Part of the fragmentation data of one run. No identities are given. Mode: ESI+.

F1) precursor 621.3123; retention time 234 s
mz: 212.9163; 245.9370; 252.9266; 269.9335; 287.9444; 288.9286; 289.9415; 331.9536; 351.9603; 393.9707; 413.9746; 415.9699; 455.9895; 475.9871; 477.9855; 540.0073; 558.0189; 621.3091
Height: 0.12; 0.17; 0.11; 0.15; 0.17; 0.13; 0.12; 0.20; 0.13; 0.13; 0.18; 0.15; 0.11; 0.11; 0.23; 0.57; 0.13; 1.00

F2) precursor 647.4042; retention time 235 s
mz: 89.0575; 133.0835; 177.1089; 197.1109; 215.1265; 216.1306; 259.1508; 303.1785; 329.1932; 347.2061; 391.2256; 523.3038; 611.3608; 612.3635; 613.3793; 629.3748; 630.3760; 647.4037
Height: 0.11; 0.11; 0.03; 0.03; 1.00; 0.07; 0.17; 0.17; 0.02; 0.10; 0.04; 0.02; 0.11; 0.04; 0.02; 0.16; 0.06; 0.26

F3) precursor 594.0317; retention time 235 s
mz: 89.0581; 103.0378; 133.0838; 144.0748; 155.0995; 166.0858; 177.1075; 190.1067; 199.1249; 221.1319; 240.1671; 299.1739; 345.1777; 346.1866; 470.2638; 471.2643; 591.3140; 592.3164
Height: 0.53; 0.16; 0.67; 0.20; 0.33; 0.21; 0.55; 0.19; 0.40; 0.33; 0.17; 1.00; 0.54; 0.20; 1.00; 0.37; 0.43; 0.14

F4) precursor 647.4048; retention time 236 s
mz: 89.0579; 125.0930; 133.0837; 215.1251; 216.1285; 241.1400; 259.1499; 303.1781; 347.2045; 435.2388; 611.3600; 612.3685; 629.3713; 630.3706; 643.9858; 645.3536; 645.7086; 647.4028
Height: 0.14; 0.05; 0.16; 1.00; 0.10; 0.07; 0.21; 0.13; 0.09; 0.04; 0.12; 0.08; 0.20; 0.07; 0.03; 0.07; 0.04; 0.35

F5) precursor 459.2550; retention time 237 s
mz: 83.0828; 89.0583; 95.0872; 121.0988; 133.0854; 146.0916; 156.0983; 157.0983; 179.1073; 199.1323; 221.1344; 225.1895; 229.1091; 266.1686; 268.1579; 428.1149; 457.1880; 459.2537
Height: 0.07; 0.25; 0.12; 0.09; 0.17; 0.10; 0.11; 0.09; 0.08; 0.07; 0.07; 0.08; 0.10; 0.09; 0.07; 0.08; 0.08; 1.00

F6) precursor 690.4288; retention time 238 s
mz: 89.0565; 119.0847; 125.0942; 133.0849; 141.0860; 177.1124; 179.1035; 215.1266; 216.1309; 259.1463; 303.1784; 347.2000; 567.3248; 591.3616; 642.3304; 655.4088; 673.3959; 690.4316
Height: 0.14; 0.04; 0.04; 0.10; 0.05; 0.06; 0.05; 0.88; 0.21; 0.10; 0.07; 0.06; 0.04; 0.05; 0.04; 0.05; 0.17; 1.00

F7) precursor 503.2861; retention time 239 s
mz: 87.0422; 89.0578; 102.0636; 124.0804; 126.0901; 133.0836; 146.0920; 164.1099; 166.0916; 168.0994; 177.1106; 199.1160; 219.7721; 233.1297; 382.3464; 383.3523; 501.2929; 503.2838
Height: 0.06; 0.13; 0.04; 0.05; 0.04; 0.22; 0.11; 0.04; 0.05; 0.04; 0.11; 0.06; 0.04; 0.06; 0.36; 0.10; 0.05; 1.00

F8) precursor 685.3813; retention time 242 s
mz: 133.0829; 210.1105; 232.0931; 250.1069; 266.0950; 268.1181; 269.1209; 293.1863; 333.1734; 357.1811; 375.1882; 376.1954; 393.1973; 394.2120; 631.3528; 649.3609; 667.3636; 685.3752
Height: 0.14; 0.16; 0.16; 0.24; 0.19; 0.82; 0.20; 0.22; 0.21; 0.14; 0.57; 0.13; 1.00; 0.22; 0.20; 0.23; 0.13; 0.55

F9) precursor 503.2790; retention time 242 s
mz: 89.0567; 133.0816; 153.0717; 162.2133; 164.1162; 173.0865; 177.1109; 183.0207; 191.1412; 199.1290; 219.1291; 233.0787; 323.6746; 344.1692; 400.1883; 473.2388; 501.2760; 503.2809
Height: 0.04; 0.03; 0.04; 0.02; 0.03; 0.02; 0.03; 0.03; 0.02; 0.11; 0.03; 0.03; 0.02; 0.02; 0.02; 0.02; 0.03; 1.00

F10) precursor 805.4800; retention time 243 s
mz: 83.0466; 89.0559; 106.0729; 177.1043; 215.1281; 241.1380; 259.1522; 303.1791; 347.2012; 357.1209; 391.2259; 470.2557; 496.1815; 540.6052; 745.4630; 787.4871; 788.4683; 805.4879
Height: 0.11; 0.30; 0.12; 0.15; 1.00; 0.14; 0.26; 0.25; 0.17; 0.12; 0.13; 0.14; 0.12; 0.12; 0.12; 0.37; 0.14; 0.50

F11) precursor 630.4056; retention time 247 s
mz: 89.0576; 125.1324; 126.0909; 133.0809; 148.0782; 177.1109; 199.1315; 200.1332; 221.1357; 331.2111; 342.1605; 444.1687; 520.6198; 551.3740; 595.3694; 610.3287; 627.3242; 630.4073
Height: 0.13; 0.05; 0.06; 0.17; 0.05; 0.16; 1.00; 0.26; 0.05; 0.07; 0.06; 0.05; 0.05; 0.05; 0.15; 0.07; 0.05; 0.47

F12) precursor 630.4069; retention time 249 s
mz: 89.0568; 124.0774; 133.0853; 173.1180; 180.0994; 199.1306; 200.1352; 229.1404; 247.1552; 265.1684; 323.8495; 331.2120; 463.2904; 595.3727; 596.3673; 627.2629; 628.7227; 630.4052
Height: 0.07; 0.03; 0.07; 0.03; 0.04; 1.00; 0.14; 0.03; 0.03; 0.04; 0.03; 0.04; 0.03; 0.11; 0.05; 0.03; 0.03; 0.93

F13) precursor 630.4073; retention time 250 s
mz: 83.0831; 87.0420; 89.0571; 109.0968; 133.0840; 177.1106; 183.1402; 199.1313; 200.1349; 221.1349; 243.1537; 331.2115; 375.2299; 463.2883; 595.3686; 596.3785; 628.3904; 630.4048
Height: 0.04; 0.06; 0.08; 0.04; 0.12; 0.06; 0.04; 0.90; 0.14; 0.04; 0.06; 0.10; 0.05; 0.05; 0.18; 0.08; 0.04; 1.00

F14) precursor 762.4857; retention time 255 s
mz: 87.0381; 89.0566; 133.0838; 185.0923; 199.1316; 270.1523; 343.1723; 407.9047; 456.2425; 457.1980; 471.2610; 595.3497; 640.4078; 667.3907; 727.4682; 747.3833; 760.4086; 762.4850
Height: 0.13; 0.10; 0.14; 0.07; 1.00; 0.07; 0.07; 0.07; 0.09; 0.07; 0.07; 0.14; 0.09; 0.09; 0.11; 0.08; 0.09; 0.77

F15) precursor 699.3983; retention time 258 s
mz: 166.0854; 174.0912; 188.9871; 192.1007; 210.1101; 221.1095; 264.1198; 265.1239; 282.1313; 283.1383; 345.1766; 347.1948; 379.2181; 389.2088; 407.1612; 407.2171; 408.2184; 697.4121
Height: 0.09; 0.13; 0.05; 0.13; 0.14; 0.05; 0.20; 0.07; 0.57; 0.12; 0.06; 0.07; 0.13; 0.06; 0.05; 1.00; 0.21; 0.07

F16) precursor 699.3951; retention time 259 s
mz: 89.0567; 192.0978; 220.0999; 254.1358; 264.1195; 280.1163; 281.1228; 282.1318; 347.1921; 379.2169; 389.2107; 399.2625; 407.1765; 407.2164; 408.2217; 595.3611; 596.3447; 696.4149
Height: 0.12; 0.08; 0.08; 0.06; 0.19; 0.06; 0.04; 0.19; 0.07; 0.19; 0.10; 0.05; 0.08; 1.00; 0.31; 0.05; 0.04; 0.05

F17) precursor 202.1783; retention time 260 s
mz: 112.9877; 128.0594; 159.9412; 160.9233; 174.1862; 184.1641; 184.2072; 198.9951; 202.1781
Height: 0.07; 0.06; 0.04; 0.04; 0.16; 0.07; 0.07; 0.06; 1.00

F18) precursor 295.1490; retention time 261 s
mz: 96.0946; 99.0788; 100.0802; 105.0394; 133.0974; 135.1145; 153.1236; 156.0793; 163.1117; 192.0937; 234.1113; 235.1304; 261.2271; 265.1119; 278.2174; 279.2294; 287.1580; 295.1526
Height: 0.06; 0.12; 0.06; 0.05; 0.07; 0.08; 0.13; 0.06; 0.06; 0.07; 0.12; 0.19; 0.07; 0.06; 0.12; 0.07; 0.05; 1.00

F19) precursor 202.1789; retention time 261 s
mz: 110.0657; 148.0248; 158.0505; 165.1210; 165.1703; 174.1816; 175.1888; 178.9880; 180.9844; 184.1721; 202.1781
Height: 0.04; 0.03; 0.05; 0.05; 0.05; 0.32; 0.14; 0.03; 0.04; 0.09; 1.00

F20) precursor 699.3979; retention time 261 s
mz: 150.0919; 192.1024; 210.1115; 264.1210; 265.1212; 282.1320; 283.1445; 293.1835; 347.1962; 379.2193; 380.2281; 389.2094; 407.2169; 408.2219; 409.2379; 595.3488; 681.3928; 699.3890
Height: 0.05; 0.14; 0.13; 0.20; 0.04; 0.12; 0.05; 0.05; 0.09; 0.13; 0.10; 0.11; 1.00; 0.19; 0.04; 0.04; 0.04; 0.07

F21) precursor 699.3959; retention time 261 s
mz: 132.0824; 177.1064; 180.0995; 192.0997; 210.1093; 264.1211; 282.1310; 286.1113; 303.1674; 347.1936; 379.2241; 389.2062; 390.2020; 407.1702; 407.2175; 408.2217; 421.1154; 681.3931
Height: 0.04; 0.07; 0.09; 0.09; 0.07; 0.15; 0.22; 0.04; 0.07; 0.04; 0.13; 0.05; 0.05; 0.04; 1.00; 0.26; 0.04; 0.06

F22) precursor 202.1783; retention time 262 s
mz: 115.0523; 148.8963; 174.1835; 175.1854; 184.1695; 202.1779
Height: 0.06; 0.07; 0.36; 0.06; 0.12; 1.00

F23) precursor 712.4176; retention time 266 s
mz: 177.1117; 177.1669; 262.0887; 297.0849; 303.1729; 424.1527; 449.2021; 483.3302; 533.3195; 589.2281; 595.3401; 596.3555; 619.3763; 695.3469; 709.3234; 709.3948; 710.4124; 712.4186
Height: 0.10; 0.07; 0.06; 0.06; 0.06; 0.05; 0.07; 0.05; 0.06; 0.06; 0.06; 0.06; 0.05; 0.06; 0.13; 0.12; 0.15; 1.00

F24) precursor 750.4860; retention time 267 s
mz: 87.0416; 89.0563; 133.0847; 143.1047; 143.9281; 303.1723; 323.2593; 371.2241; 524.3085; 545.8736; 548.7868; 564.8499; 611.0972; 733.4647; 746.9600; 747.4296; 748.2443; 750.4905
Height: 0.05; 0.07; 0.05; 0.72; 0.04; 0.11; 0.07; 0.05; 0.05; 0.06; 0.05; 0.04; 0.04; 0.08; 0.04; 0.05; 0.07; 1.00

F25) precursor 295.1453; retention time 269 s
mz: 117.0632; 130.9384; 133.1030; 149.0088; 159.1068; 160.0717; 171.1396; 175.0654; 186.0464; 186.0961; 203.0836; 221.1032; 233.1112; 235.1258; 240.1208; 251.8322; 260.0943; 295.1465
Height: 0.05; 0.05; 0.06; 0.05; 0.07; 0.05; 0.05; 0.05; 0.04; 0.05; 0.04; 0.07; 0.09; 0.38; 0.05; 0.07; 0.08; 1.00

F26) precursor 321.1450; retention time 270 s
mz: 84.9564; 107.0702; 134.1043; 161.1290; 171.1409; 181.1206; 184.1159; 189.1236; 223.0625; 234.1381; 255.1386; 258.1868; 303.1581; 305.2166; 310.3560; 311.1564; 311.1898; 321.1456
Height: 0.09; 0.09; 0.13; 0.08; 0.09; 0.09; 0.11; 0.11; 0.12; 0.10; 0.11; 0.08; 0.16; 0.08; 0.08; 0.12; 0.10; 1.00

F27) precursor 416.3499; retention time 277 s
mz: 105.0685; 123.0792; 168.0822; 179.0817; 182.1019; 202.9975; 243.1169; 251.1522; 255.2126; 273.2209; 326.1560; 333.1386; 355.2592; 356.1875; 384.7885; 399.3400; 400.2024; 416.3551
Height: 0.07; 0.07; 0.06; 0.07; 0.07; 0.09; 0.09; 0.07; 0.08; 0.11; 0.07; 0.07; 0.06; 0.06; 0.07; 0.11; 0.09; 1.00

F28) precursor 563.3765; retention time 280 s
mz: 111.0871; 133.0874; 146.0997; 259.1377; 260.1403; 300.1449; 301.1615; 347.1785; 355.1462; 373.2751; 390.9343; 420.2558; 445.7820; 560.2964; 561.2383; 561.2838; 561.3326; 563.3779
Height: 0.03; 0.03; 0.04; 0.03; 0.03; 0.03; 0.03; 0.03; 0.03; 0.04; 0.03; 0.03; 0.03; 0.04; 0.03; 0.03; 0.11; 1.00

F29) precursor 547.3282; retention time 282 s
mz: 89.0553; 180.1045; 189.1171; 255.1457; 256.1572; 331.6908; 334.2081; 349.9575; 361.2154; 363.2274; 378.2147; 422.2427; 423.2474; 525.2688; 540.8049; 544.3302; 545.3298; 547.3340
Height: 0.11; 0.17; 0.06; 0.24; 0.06; 0.06; 0.08; 0.06; 0.06; 0.07; 0.07; 0.39; 0.16; 0.06; 0.08; 0.06; 0.42; 1.00

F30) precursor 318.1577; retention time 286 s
mz: 83.0812; 126.0894; 132.0770; 170.0513; 171.1140; 178.0503; 180.0665; 180.0985; 182.1075; 196.0600; 206.0522; 219.8688; 223.1332; 224.0569; 224.1181; 242.0690; 248.0892; 293.0923
Height: 0.06; 0.06; 0.07; 0.07; 0.12; 0.05; 0.09; 1.00; 0.07; 0.06; 0.21; 0.05; 0.07; 0.23; 0.08; 0.12; 0.07; 0.06

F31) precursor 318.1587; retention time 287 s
mz: 108.0754; 121.0853; 138.0908; 139.0891; 162.0887; 171.1406; 180.1010; 181.1047; 182.1096; 206.0439; 224.0568; 240.0509; 242.0691; 281.2657; 285.1306; 293.1905; 299.2042; 301.1029
Height: 0.04; 0.07; 0.04; 0.05; 0.05; 0.13; 1.00; 0.10; 0.05; 0.10; 0.17; 0.09; 0.11; 0.04; 0.05; 0.05; 0.04; 0.04

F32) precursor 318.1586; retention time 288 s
mz: 120.0806; 133.0986; 137.0584; 139.1002; 171.1361; 180.0995; 181.1014; 199.1618; 206.0467; 216.0899; 224.0166; 224.0582; 240.0541; 242.0701; 249.1125; 281.2405; 284.1704; 305.1861
Height: 0.06; 0.04; 0.03; 0.03; 0.55; 1.00; 0.10; 0.03; 0.07; 0.04; 0.03; 0.08; 0.05; 0.16; 0.05; 0.03; 0.03; 0.04

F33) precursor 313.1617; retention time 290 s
mz: 99.0781; 126.0896; 141.0529; 149.0536; 193.1465; 210.1268; 220.8312; 237.1083; 249.0757; 255.1184; 271.1973; 277.0161; 282.0766; 293.2054; 296.1117; 311.1815; 311.2281; 313.1589
Height: 0.05; 0.06; 0.06; 0.10; 0.08; 0.06; 0.05; 0.10; 0.05; 0.14; 0.05; 0.07; 0.06; 0.05; 0.06; 0.13; 0.11; 1.00

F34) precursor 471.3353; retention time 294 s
mz: 89.0578; 133.0834; 171.1358; 172.1397; 177.1091; 453.3054; 454.3085; 469.2065; 471.3334
Height: 0.03; 0.03; 1.00; 0.10; 0.02; 0.19; 0.05; 0.03; 0.04

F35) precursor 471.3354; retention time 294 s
mz: 89.0575; 133.0835; 171.1360; 172.1394; 177.1099; 453.3049; 454.3103; 471.3351
Height: 0.03; 0.03; 1.00; 0.12; 0.01; 0.16; 0.05; 0.04

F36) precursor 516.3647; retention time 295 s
mz: 89.0573; 133.0838; 171.1360; 172.1393; 173.1408; 177.1102; 303.2148; 497.3318; 498.3348; 514.3585; 516.3669
Height: 0.04; 0.05; 1.00; 0.11; 0.01; 0.02; 0.01; 0.21; 0.04; 0.25; 0.01

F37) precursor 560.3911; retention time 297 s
mz: 89.0576; 133.0837; 171.1361; 172.1393; 177.1096; 215.1631; 303.2147; 541.3579; 542.3609; 543.3630; 558.3847; 560.3896
Height: 0.05; 0.05; 1.00; 0.11; 0.03; 0.01; 0.02; 0.27; 0.07; 0.01; 0.56; 0.03

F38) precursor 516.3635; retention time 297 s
mz: 89.0574; 133.0837; 171.1360; 172.1399; 177.1097; 215.1631; 303.2139; 497.3321; 498.3350; 514.3584; 516.3633
Height: 0.04; 0.04; 1.00; 0.10; 0.02; 0.01; 0.01; 0.22; 0.04; 0.26; 0.01

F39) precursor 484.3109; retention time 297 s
mz: 89.0579; 103.0365; 121.0973; 133.0845; 141.1865; 171.1362; 172.1409; 191.0899; 262.1308; 268.1192; 290.1675; 347.2448; 449.2758; 450.2997; 453.1380; 467.2861; 481.2056; 484.3101
Height: 0.02; 0.03; 0.02; 0.03; 0.02; 1.00; 0.16; 0.03; 0.01; 0.01; 0.02; 0.01; 0.03; 0.02; 0.01; 0.05; 0.02; 0.23

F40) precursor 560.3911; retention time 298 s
mz: 89.0575; 133.0833; 171.1359; 172.1397; 177.1106; 215.1621; 221.1361; 303.2139; 541.3585; 542.3607; 543.3657; 558.3843; 560.3910
Height: 0.04; 0.06; 1.00; 0.11; 0.03; 0.01; 0.01; 0.02; 0.27; 0.08; 0.02; 0.59; 0.04

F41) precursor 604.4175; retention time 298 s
mz: 89.0575; 133.0836; 171.1358; 172.1394; 177.1100; 215.1621; 303.2129; 585.3847; 586.3874; 602.4120; 604.4182
Height: 0.06; 0.07; 1.00; 0.11; 0.02; 0.01; 0.01; 0.15; 0.03; 0.45; 0.03

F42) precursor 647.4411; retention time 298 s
mz: 89.0567; 127.1109; 133.0835; 171.1361; 172.1391; 177.1105; 215.1621; 303.2158; 629.4106; 630.4121; 631.4131; 647.4397
Height: 0.07; 0.01; 0.07; 1.00; 0.09; 0.02; 0.01; 0.01; 0.09; 0.04; 0.01; 0.16

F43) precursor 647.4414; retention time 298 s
mz: 89.0575; 133.0842; 171.1360; 172.1397; 177.1095; 215.1626; 303.2156; 507.2828; 629.4109; 630.4157; 631.4162; 647.4410
Height: 0.07; 0.07; 1.00; 0.10; 0.03; 0.02; 0.01; 0.01; 0.19; 0.06; 0.02; 0.34

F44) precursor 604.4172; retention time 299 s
mz: 89.0576; 127.1096; 133.0838; 171.1359; 172.1395; 173.1413; 177.1092; 215.1605; 303.2152; 463.2511; 585.3838; 586.3867; 587.3898; 602.4107; 604.4171
Height: 0.06; 0.01; 0.07; 1.00; 0.11; 0.01; 0.03; 0.01; 0.02; 0.01; 0.15; 0.04; 0.01; 0.50; 0.03

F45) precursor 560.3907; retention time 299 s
mz: 89.0574; 133.0844; 171.1359; 172.1393; 177.1095; 303.2122; 541.3580; 542.3610; 543.3681; 558.3842; 560.3896
Height: 0.05; 0.06; 1.00; 0.12; 0.02; 0.01; 0.20; 0.06; 0.01; 0.45; 0.02

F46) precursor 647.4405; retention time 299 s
mz: 89.0574; 133.0837; 171.1359; 172.1393; 177.1101; 215.1626; 221.1367; 303.2139; 507.2715; 629.4112; 630.4145; 631.4167; 647.4409
Height: 0.06; 0.08; 1.00; 0.11; 0.03; 0.01; 0.01; 0.01; 0.01; 0.15; 0.04; 0.01; 0.23

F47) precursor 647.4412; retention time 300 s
mz: 89.0574; 127.1090; 133.0841; 171.1359; 172.1391; 177.1117; 215.1610; 629.4117; 630.4125; 631.4191; 647.4396
Height: 0.06; 0.01; 0.06; 1.00; 0.11; 0.03; 0.01; 0.12; 0.04; 0.01; 0.21

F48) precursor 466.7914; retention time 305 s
mz: 89.0562; 96.0898; 119.0851; 127.1097; 131.0838; 133.0890; 166.0898; 171.1364; 172.1393; 177.1120; 295.1781; 346.1926; 391.1408; 409.1558; 409.1841; 432.1583; 458.2818; 466.7853
Height: 0.10; 0.05; 0.05; 0.10; 0.04; 0.07; 0.04; 1.00; 0.13; 0.07; 0.05; 0.05; 0.05; 0.08; 0.04; 0.05; 0.10; 0.07

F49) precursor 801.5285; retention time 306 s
mz: 309.2620; 326.2585; 372.2604; 373.2706; 374.2733; 391.2762; 392.2911; 408.3128; 411.2505; 412.2535; 413.2647; 414.2692; 431.2722; 797.4515; 798.4593; 799.3358; 799.5153; 801.5208
Height: 0.03; 0.03; 0.03; 0.12; 0.04; 0.06; 0.03; 0.04; 1.00; 0.28; 0.57; 0.11; 0.03; 0.11; 0.06; 0.04; 0.05; 0.11

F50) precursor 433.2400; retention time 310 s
mz: 107.0831; 119.0838; 120.0868; 129.0510; 133.0621; 135.0787; 136.0815; 147.0631; 281.1347; 282.1396; 387.1484; 405.1609; 415.1602; 415.2114; 416.2130; 417.2170; 423.1774; 428.1826
Height: 0.04; 1.00; 0.11; 0.04; 0.04; 0.37; 0.06; 0.07; 0.15; 0.03; 0.04; 0.08; 0.03; 0.32; 0.12; 0.03; 0.07; 0.04

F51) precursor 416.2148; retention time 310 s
mz: 91.0518; 107.0843; 115.0522; 119.0830; 120.0858; 135.0773; 136.0837; 147.0650; 161.1289; 221.1514; 281.1382; 391.1414; 400.3433; 416.2144
Height: 0.01; 0.05; 0.02; 1.00; 0.12; 0.13; 0.01; 0.02; 0.01; 0.01; 0.02; 0.02; 0.01; 0.01

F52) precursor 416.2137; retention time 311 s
mz: 103.0373; 107.0832; 111.0424; 119.0831; 120.0860; 121.0920; 129.0499; 135.0782; 136.0849; 147.0642; 221.1508; 281.1358; 341.1992; 391.1493; 409.1550; 416.2087
Height: 0.01; 0.02; 0.02; 1.00; 0.11; 0.01; 0.01; 0.14; 0.03; 0.03; 0.01; 0.03; 0.01; 0.01; 0.02; 0.03

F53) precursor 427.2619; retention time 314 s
mz: 161.1276; 185.1239; 216.0656; 285.2397; 286.2444; 303.0992; 321.2393; 350.3156; 355.2678; 365.2041; 383.1600; 391.1441; 408.2516; 409.2533; 409.3269; 425.2094; 425.2930; 427.2605
Height: 0.04; 0.04; 0.05; 1.00; 0.27; 0.03; 0.04; 0.03; 0.04; 0.11; 0.03; 0.04; 0.12; 0.04; 0.06; 0.09; 0.09; 0.14

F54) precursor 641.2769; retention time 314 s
mz: 128.0617; 133.0854; 145.0981; 199.1431; 259.1611; 323.2507; 330.2099; 399.2063; 488.0627; 519.2588; 521.2401; 579.2834; 581.2546; 582.2639; 638.2751; 639.3041; 639.4295; 641.2786
Height: 0.12; 0.10; 0.07; 0.10; 0.08; 0.11; 0.07; 0.08; 0.07; 0.08; 0.21; 0.09; 0.28; 0.09; 0.08; 0.18; 0.07; 1.00

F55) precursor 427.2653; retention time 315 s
mz: 127.0434; 155.0081; 159.0771; 165.1042; 198.0541; 201.1617; 251.1665; 254.2542; 285.2399; 286.2445; 365.2077; 383.1491; 386.7325; 405.1534; 408.2511; 409.2497; 409.3409; 425.2458
Height: 0.07; 0.05; 0.08; 0.05; 0.06; 0.05; 0.06; 0.10; 1.00; 0.26; 0.13; 0.06; 0.07; 0.06; 0.22; 0.09; 0.06; 0.10

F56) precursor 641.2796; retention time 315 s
mz: 129.0663; 130.0716; 131.0815; 145.0971; 157.1025; 199.1455; 259.1630; 313.2773; 330.2179; 339.2530; 401.1921; 521.2385; 579.2733; 581.2529; 582.2715; 639.2255; 639.3004; 641.2795
Height: 0.04; 0.04; 0.04; 0.05; 0.08; 0.11; 0.08; 0.09; 0.04; 0.04; 0.04; 0.08; 0.04; 0.11; 0.04; 0.04; 0.49; 1.00

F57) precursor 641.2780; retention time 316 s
mz: 119.0874; 145.1028; 153.1283; 185.1506; 199.1454; 257.1825; 281.1544; 339.1874; 340.2563; 461.2068; 519.2529; 521.2407; 579.2777; 581.2679; 582.2529; 638.4457; 639.2967; 641.2806
Height: 0.04; 0.04; 0.04; 0.06; 0.17; 0.05; 0.05; 0.04; 0.04; 0.05; 0.05; 0.04; 0.06; 0.14; 0.04; 0.04; 0.50; 1.00

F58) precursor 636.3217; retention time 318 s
mz: 89.0556; 129.0678; 133.0840; 171.1123; 199.1461; 245.1455; 257.1846; 258.1932; 259.1683; 319.1947; 322.2382; 497.2765; 557.2975; 559.2725; 560.2704; 579.2643; 633.3800; 634.3867
Height: 0.23; 0.46; 0.32; 0.30; 1.00; 0.27; 0.65; 0.40; 0.51; 0.34; 0.24; 0.38; 0.57; 0.31; 0.35; 0.51; 0.51; 0.31

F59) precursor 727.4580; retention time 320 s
mz: 269.2038; 322.2380; 323.2576; 336.2222; 339.2523; 358.2807; 359.2814; 412.3325; 415.2803; 416.2811; 431.2462; 433.2924; 434.2950; 607.2966; 666.3220; 691.2990; 724.3245; 725.3500
Height: 0.03; 0.03; 0.08; 0.02; 0.04; 0.02; 0.04; 0.03; 1.00; 0.26; 0.03; 0.21; 0.06; 0.03; 0.03; 0.03; 0.03; 0.10

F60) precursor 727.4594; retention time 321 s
mz: 89.0579; 321.2394; 323.2580; 335.2119; 357.2790; 358.2814; 413.2651; 414.2681; 415.2802; 416.2850; 433.2881; 434.2891; 547.2877; 703.3007; 721.3058; 724.3314; 725.3348; 727.4554
Height: 0.07; 0.04; 0.05; 0.04; 0.12; 0.06; 0.07; 0.04; 1.00; 0.27; 0.18; 0.04; 0.03; 0.03; 0.03; 0.05; 0.09; 0.05

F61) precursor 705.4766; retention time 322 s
mz: 135.1150; 161.1290; 215.1777; 235.1639; 247.1670; 261.1812; 263.2017; 321.2496; 337.2500; 339.2677; 340.2757; 355.2616; 356.2680; 357.2773; 358.2823; 359.2860; 373.2735; 375.2915
Height: 0.04; 0.04; 0.09; 0.03; 0.04; 0.04; 0.03; 0.03; 0.05; 0.06; 0.03; 0.14; 0.04; 1.00; 0.26; 0.04; 0.14; 0.06

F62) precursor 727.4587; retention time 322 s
mz: 215.1831; 269.2087; 275.2023; 323.2548; 339.2597; 357.2787; 358.2784; 413.2603; 414.2698; 415.2158; 415.2806; 416.2840; 417.2859; 433.2913; 724.3074; 724.4191; 725.3346; 727.4501
Height: 0.03; 0.05; 0.03; 0.03; 0.03; 0.13; 0.13; 0.28; 0.10; 0.03; 1.00; 0.24; 0.06; 0.19; 0.04; 0.04; 0.06; 0.05

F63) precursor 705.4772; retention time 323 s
mz: 147.1151; 149.1241; 175.1472; 195.1345; 221.1505; 247.1685; 261.1805; 337.2528; 339.2650; 355.2626; 356.2649; 357.2780; 358.2819; 359.2849; 373.2726; 374.2750; 375.2906; 376.2972
Height: 0.04; 0.03; 0.04; 0.04; 0.04; 0.06; 0.03; 0.07; 0.07; 0.18; 0.04; 1.00; 0.27; 0.05; 0.21; 0.08; 0.12; 0.03

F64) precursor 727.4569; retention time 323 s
mz: 133.0852; 169.0978; 269.2106; 323.2563; 339.2762; 357.2762; 358.2809; 410.3287; 413.2663; 414.2733; 415.2802; 416.2836; 433.2906; 434.3005; 607.2707; 724.3260; 724.4178; 725.3439
Height: 0.06; 0.04; 0.04; 0.06; 0.04; 0.07; 0.05; 0.05; 0.33; 0.07; 1.00; 0.19; 0.18; 0.06; 0.04; 0.06; 0.05; 0.15

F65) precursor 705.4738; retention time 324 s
mz: 135.1157; 183.1188; 215.1779; 221.1491; 226.1315; 235.1694; 321.2518; 337.2501; 339.2737; 355.2605; 356.2650; 357.2023; 357.2784; 358.2818; 359.2820; 373.2733; 375.2865; 703.4075
Height: 0.03; 0.03; 0.04; 0.06; 0.03; 0.03; 0.04; 0.05; 0.08; 0.20; 0.05; 0.04; 1.00; 0.28; 0.04; 0.17; 0.12; 0.04

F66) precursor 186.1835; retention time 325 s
mz: 95.0869; 136.9488; 142.0851; 146.9505; 146.9644; 167.1068; 186.1835
Height: 0.08; 0.06; 0.04; 0.04; 0.03; 0.05; 1.00

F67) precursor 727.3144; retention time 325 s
mz: 119.0843; 129.0634; 133.0849; 171.1339; 225.1599; 285.1795; 323.2529; 357.2827; 358.2818; 413.2651; 415.2810; 416.2867; 433.2948; 545.2638; 667.3081; 693.4793; 725.3378; 727.3199
Height: 0.11; 0.11; 0.10; 0.09; 0.13; 0.16; 0.17; 0.08; 0.09; 0.44; 0.97; 0.14; 0.13; 0.08; 0.11; 0.09; 0.46; 1.00

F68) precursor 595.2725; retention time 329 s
mz: 87.0396; 123.1181; 133.0831; 133.1036; 137.1021; 173.1277; 176.0857; 210.1170; 251.1990; 309.1846; 339.2735; 355.1840; 416.7318; 454.2365; 475.2391; 476.2379; 592.3629; 595.2761
Height: 0.11; 0.10; 0.13; 0.15; 0.09; 0.10; 0.09; 0.10; 0.09; 0.10; 0.11; 0.10; 0.09; 0.11; 0.15; 0.10; 0.11; 1.00

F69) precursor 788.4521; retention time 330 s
mz: 119.0832; 176.9902; 228.9752; 247.1663; 299.2572; 401.2047; 419.2160; 420.2172; 453.1905; 462.2094; 462.2572; 463.2611; 464.2714; 541.1415; 781.4066; 784.7421; 785.3681; 786.4094
Height: 0.07; 0.05; 0.04; 0.05; 0.12; 0.11; 0.28; 0.10; 0.08; 0.06; 1.00; 0.21; 0.05; 0.04; 0.04; 0.05; 0.07; 0.05

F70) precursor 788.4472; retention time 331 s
mz: 181.1024; 299.2541; 316.9540; 339.2494; 401.2026; 419.2146; 421.2251; 435.1777; 440.2820; 459.3411; 462.2549; 463.2300; 463.2713; 471.1853; 706.3224; 778.4660; 785.3841; 786.4209
Height: 0.09; 0.26; 0.08; 0.08; 0.22; 0.72; 0.09; 0.09; 0.14; 0.10; 1.00; 0.11; 0.27; 0.07; 0.07; 0.07; 0.07; 0.07

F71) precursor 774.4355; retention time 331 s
mz: 237.0420; 299.2573; 401.2007; 419.2214; 420.2246; 462.1781; 462.2607; 463.2605; 549.6841; 586.0045; 683.1011; 697.3677; 757.2104; 767.4260; 770.3561; 771.3666; 772.4651; 772.5418
Height: 0.08; 0.10; 0.13; 0.54; 0.24; 0.08; 1.00; 0.19; 0.10; 0.08; 0.08; 0.09; 0.07; 0.08; 0.08; 0.10; 0.10; 0.10

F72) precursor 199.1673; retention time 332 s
mz: 81.0655; 85.0633; 95.0837; 96.0876; 97.0944; 139.1069; 145.9370; 166.0741; 197.0975; 199.1663
Height: 0.04; 0.02; 0.02; 0.02; 0.02; 0.02; 0.02; 0.03; 0.03; 1.00

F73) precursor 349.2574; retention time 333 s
mz: 81.0630; 93.0709; 95.0841; 109.0986; 126.0948; 133.0847; 151.1460; 157.0671; 195.1203; 199.1671; 200.1730; 211.1705; 213.1709; 235.8473; 238.0779; 271.1908; 272.1860; 347.1578
Height: 0.01; 0.01; 0.12; 0.05; 0.02; 0.02; 0.17; 0.02; 0.02; 1.00; 0.07; 0.10; 0.02; 0.01; 0.02; 0.12; 0.03; 0.03

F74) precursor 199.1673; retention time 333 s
mz: 83.0818; 95.0825; 101.0942; 102.0908; 117.9870; 158.9423; 163.1449; 165.9691; 181.1522; 195.0199; 199.1674
Height: 0.01; 0.01; 0.02; 0.01; 0.02; 0.01; 0.01; 0.01; 0.01; 0.02; 1.00

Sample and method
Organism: Homo sapiens
MS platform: maXis
Study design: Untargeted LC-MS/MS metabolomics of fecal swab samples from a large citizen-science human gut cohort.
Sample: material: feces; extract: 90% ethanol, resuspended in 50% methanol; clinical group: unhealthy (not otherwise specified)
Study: AmericanGut3K dataset
Tags: Fecal
MassIVE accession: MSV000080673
